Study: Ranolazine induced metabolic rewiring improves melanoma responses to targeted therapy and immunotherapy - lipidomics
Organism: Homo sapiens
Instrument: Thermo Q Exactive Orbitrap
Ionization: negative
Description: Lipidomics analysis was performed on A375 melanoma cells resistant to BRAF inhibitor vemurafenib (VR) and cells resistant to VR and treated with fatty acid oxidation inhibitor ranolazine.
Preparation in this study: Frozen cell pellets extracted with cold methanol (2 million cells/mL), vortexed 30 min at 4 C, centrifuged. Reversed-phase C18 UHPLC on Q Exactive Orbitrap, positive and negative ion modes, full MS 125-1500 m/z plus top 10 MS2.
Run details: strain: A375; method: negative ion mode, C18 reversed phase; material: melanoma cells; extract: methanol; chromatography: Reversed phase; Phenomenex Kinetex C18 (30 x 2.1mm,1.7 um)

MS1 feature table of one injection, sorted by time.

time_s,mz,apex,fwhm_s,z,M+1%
154,171.0654,5.6e4,19,-,-
154,257.2123,4.1e4,8,-,-
154,419.2290,3.8e4,7,-,-
154,340.2939,3.3e4,26,-,-
154,453.3582,6.3e4,17,-,-
154,501.4165,4.6e4,5,-,-
154,253.1807,4.5e4,25,-,-
154,515.2862,3.5e4,3,-,-
155,407.2652,1.5e5,19,-,-
155,156.9800,1.4e5,30,-,-
155,499.3644,1.1e5,4,-,-
155,494.3603,6.3e4,2,-,-
155,469.3894,6.0e4,9,-,-
155,468.2891,5.6e4,14,-,-
155,539.4319,4.6e4,9,-,-
155,333.2290,4.5e4,3,-,-
155,477.3582,3.8e4,3,-,-
155,397.3686,5.5e4,15,-,-
155,167.0704,3.7e4,9,-,-
155,355.2485,3.7e4,2,-,-
155,191.1071,2.8e4,3,-,-
156,419.2395,1.5e5,3,-,-
156,160.9728,7.7e4,32,-,-
156,250.1447,5.3e4,12,-,-
156,379.3223,4.6e4,21,-,-
156,401.2904,4.6e4,5,-,-
156,451.3424,4.5e4,6,-,-
156,387.2748,4.4e4,5,-,-
156,233.1031,4.1e4,2,-,-
156,353.1990,3.9e4,15,-,-
156,243.2240,3.9e4,4,-,-
156,168.0016,3.8e4,10,-,-
156,329.2333,3.8e4,8,-,-
156,537.4525,3.8e4,6,-,-
156,503.2864,3.6e4,7,-,-
156,233.1545,3.1e4,6,-,-
156,508.2392,3.0e4,6,-,-
156,313.1919,1.4e5,5,-,-
156,353.2101,1.2e5,3,-,-
156,509.4215,9.9e4,12,-,-
156,389.3821,7.5e4,8,-,-
156,615.4578,6.8e4,2,-,-
156,315.1890,4.7e4,3,-,-
156,361.2476,4.2e4,2,-,-
156,195.1020,4.1e4,8,-,-
156,211.0970,4.0e4,10,-,-
156,457.2810,3.8e4,4,-,-
156,299.0264,3.7e4,6,-,-
156,214.1524,3.6e4,9,-,-
157,479.3738,8.8e4,7,-,-
157,405.2233,6.4e4,3,-,-
157,669.4586,5.3e4,6,-,-
157,439.3073,3.6e4,5,-,-
157,397.2235,3.5e4,3,-,-
157,543.4628,3.2e4,4,-,-
157,379.1980,3.1e4,3,-,-
157,146.0236,2.8e4,3,-,-
157,391.2625,5.1e4,3,-,-
157,143.0450,4.5e4,9,-,-
157,369.3374,4.1e4,4,-,-
157,172.1416,3.7e4,101,-,-
157,720.8969,1.1e5,3,1,50
157,355.2650,6.4e4,3,-,-
157,419.2759,5.8e4,4,-,-
157,373.2237,5.2e4,27,-,-
157,501.4165,3.9e4,4,-,-
157,385.2231,3.8e4,17,-,-
157,501.1513,3.5e4,4,-,-
157,142.0191,3.1e4,3,-,-
158,553.4839,8.2e4,17,-,-
158,475.2552,5.7e4,10,-,-
158,553.4479,4.2e4,13,-,-
158,537.4887,4.0e4,3,-,-
158,413.2916,3.4e4,5,-,-
158,389.2495,1.2e5,5,-,-
158,503.1264,7.4e4,24,-,-
158,441.3585,3.8e4,4,-,-
158,361.1503,3.7e4,6,-,-
158,461.2761,3.0e4,4,-,-
159,399.0965,1.1e5,3,1,41
159,390.2731,9.3e4,3,-,-
159,366.2267,8.0e4,3,-,-
159,293.2489,7.9e4,5,-,-
159,341.3060,5.8e4,18,-,-
159,389.2423,5.7e4,4,-,-
159,205.6341,5.3e4,3,-,-
159,427.3421,4.8e4,18,-,-
159,429.2493,4.5e4,10,-,-
159,495.4054,4.4e4,8,-,-
159,269.1395,4.4e4,12,-,-
159,455.2654,4.3e4,2,-,-
159,349.2357,7.9e4,3,-,-
159,363.2882,5.9e4,4,-,-
159,523.4362,4.8e4,7,-,-
159,197.1540,4.6e4,21,-,-
159,533.2965,4.5e4,3,-,-
159,485.2392,3.6e4,4,-,-
159,415.2699,3.0e4,4,-,-
160,454.1949,1.6e5,12,-,-
160,491.3590,1.5e5,3,-,-
160,353.3058,1.3e5,14,1,26
160,540.1693,8.5e4,12,-,-
160,467.3744,8.0e4,21,-,-
160,517.3015,4.2e4,5,-,-
160,494.2241,4.1e4,4,-,-
160,443.1927,3.4e4,4,-,-
160,325.2022,3.1e4,9,-,-
160,411.2386,2.8e4,4,-,-
160,467.2866,1.2e5,25,-,-
160,480.3781,4.1e4,4,-,-
160,459.2247,4.0e4,7,-,-
160,297.1707,3.6e4,7,-,-
160,225.1491,3.5e4,5,-,-
160,389.3545,3.4e4,5,-,-
160,408.2669,3.3e4,9,-,-
160,146.0236,3.0e4,3,-,-
161,453.3948,1.6e5,7,-,-
161,209.9486,1.4e5,9,-,-
161,367.3216,7.0e4,10,-,-
161,567.3541,6.0e4,4,-,-
161,456.2387,5.3e4,2,-,-
161,489.2699,5.0e4,9,-,-
161,421.3692,4.2e4,9,-,-
161,139.0753,3.6e4,4,-,-
161,169.1224,3.5e4,9,-,-
161,381.2291,1.0e5,5,-,-
161,319.2645,9.7e4,3,-,-
161,415.3216,6.7e4,4,-,-
161,469.2442,6.1e4,5,-,-
161,245.8945,5.8e4,8,-,-
161,243.9529,4.7e4,9,-,-
161,375.2936,4.7e4,7,-,-
161,385.2594,3.3e4,3,-,-
161,413.3266,3.2e4,6,-,-
161,534.3551,3.1e4,3,-,-
161,194.9052,2.8e4,3,-,-
162,481.2467,1.6e5,4,2,69
162,243.8991,1.4e5,7,-,-
162,225.9261,4.6e4,8,-,-
162,231.9434,4.4e4,3,-,-
162,1326.7536,4.0e4,3,-,-
162,427.2332,3.2e4,6,-,-
162,521.4574,2.7e4,2,-,-
162,477.3578,1.1e5,2,-,-
162,1123.6746,9.3e4,3,1,43
162,383.3536,5.9e4,27,-,-
162,385.2961,2.9e4,5,-,-
163,627.3542,1.4e5,3,-,-
163,917.4790,8.9e4,4,2,108
163,403.2705,4.0e4,10,-,-
163,467.4108,7.3e4,5,-,-
163,497.4218,4.8e4,11,-,-
163,395.3169,4.4e4,13,-,-
163,218.0059,4.3e4,7,-,-
163,437.3640,4.2e4,8,-,-
163,353.2703,3.7e4,4,-,-
164,722.5996,1.4e5,2,-,-
164,443.2428,1.3e5,4,-,-
164,417.5565,9.7e4,4,-,-
164,417.0816,9.7e4,6,-,-
164,535.1808,8.5e4,5,-,-
164,400.3067,8.4e4,4,-,-
164,437.4000,7.8e4,30,-,-
164,139.0058,7.7e4,16,-,-
164,213.1127,7.2e4,40,-,-
164,477.2493,7.2e4,21,-,-
164,529.1824,7.0e4,3,-,-
164,255.0874,7.0e4,24,-,-
164,532.1826,6.4e4,4,-,-
164,439.3058,6.4e4,5,-,-
164,309.1738,5.8e4,8,-,-
164,285.0981,5.4e4,15,-,-
164,397.2241,4.8e4,14,-,-
164,195.1020,4.7e4,6,-,-
164,529.4476,4.6e4,15,-,-
164,531.2807,4.0e4,3,-,-
164,256.1999,3.9e4,10,-,-
164,266.1514,3.9e4,4,-,-
164,341.1088,3.7e4,11,-,-
164,373.1500,3.7e4,5,-,-
164,455.3385,3.5e4,8,-,-
164,315.1088,3.4e4,6,-,-
165,470.2612,1.3e5,20,-,-
165,493.4272,7.2e4,11,-,-
165,839.4874,7.1e4,4,-,-
165,299.1137,7.0e4,25,-,-
165,287.1502,6.4e4,20,-,-
165,377.3064,6.3e4,2,-,-
165,281.0702,5.9e4,15,-,-
165,527.3962,5.7e4,3,-,-
165,533.1804,5.6e4,4,-,-
165,567.4633,5.1e4,16,-,-
165,479.4107,4.1e4,18,-,-
165,369.1551,4.0e4,4,-,-
165,229.0715,4.0e4,4,-,-
165,457.2448,1.2e5,9,-,-
165,201.1126,9.0e4,46,-,-
165,459.2239,7.9e4,21,-,-
165,454.3990,6.3e4,7,-,-
165,395.2438,6.2e4,2,-,-
